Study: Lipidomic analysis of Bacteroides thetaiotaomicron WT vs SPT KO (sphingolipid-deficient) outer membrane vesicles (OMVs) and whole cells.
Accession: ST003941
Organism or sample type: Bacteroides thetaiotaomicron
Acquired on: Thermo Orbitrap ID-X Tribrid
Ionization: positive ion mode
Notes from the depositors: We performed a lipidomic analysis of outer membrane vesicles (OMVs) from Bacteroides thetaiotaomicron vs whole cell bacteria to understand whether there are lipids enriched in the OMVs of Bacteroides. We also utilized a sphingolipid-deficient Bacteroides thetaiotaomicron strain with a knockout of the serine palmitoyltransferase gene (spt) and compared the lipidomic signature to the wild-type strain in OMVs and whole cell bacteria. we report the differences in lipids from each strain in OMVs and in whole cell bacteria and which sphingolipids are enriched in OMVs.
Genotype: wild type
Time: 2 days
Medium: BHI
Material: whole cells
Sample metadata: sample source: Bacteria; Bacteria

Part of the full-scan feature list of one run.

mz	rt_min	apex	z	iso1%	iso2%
826.545	8.01	5.8e4	-	-	-
1468.968	8.01	1.7e5	1	91	41
782.938	8.01	1.5e5	-	-	-
753.962	8.01	1.5e5	2	106	-
1000.692	8.01	1.4e5	2	81	-
522.597	8.01	8.7e4	-	-	-
1484.934	8.01	8.3e4	1	94	-
1490.952	8.01	6.8e4	1	135	-
1014.891	8.02	2.6e5	1	49	-
1328.926	8.02	2.0e5	1	74	-
557.489	8.02	1.8e5	1	33	-
574.505	8.02	1.3e5	-	-	-
917.468	8.02	9.1e4	1	49	-
1077.889	8.02	6.7e4	-	-	-
1356.923	8.02	6.6e4	-	-	-
1161.921	8.03	3.0e5	1	58	25
742.971	8.03	3.0e5	2	78	-
1312.959	8.03	2.6e5	1	88	-
675.958	8.03	1.9e5	2	68	-
841.482	8.03	1.5e5	1	67	-
704.934	8.03	1.3e5	1	46	-
1438.019	8.03	1.1e5	1	67	-
1074.213	8.03	1.0e5	2	125	-
1460.002	8.03	9.3e4	1	102	-
699.563	8.03	9.3e4	-	-	-
660.484	8.03	9.1e4	2	70	-
1082.699	8.03	8.9e4	-	-	-
1093.187	8.03	8.9e4	2	100	-
728.484	8.03	7.9e4	-	-	-
1085.203	8.03	7.8e4	2	77	-
816.492	8.03	6.8e4	2	84	-
717.934	8.03	6.7e4	-	-	-
554.514	8.03	6.7e4	-	-	-
1335.945	8.03	6.5e4	-	-	-
1355.970	8.03	5.6e4	-	-	-
299.258	8.03	3.6e5	1	17	-
747.445	8.03	3.5e5	-	-	-
683.940	8.03	2.2e5	2	72	-
257.211	8.03	2.1e5	-	-	-
536.468	8.03	1.8e5	-	-	-
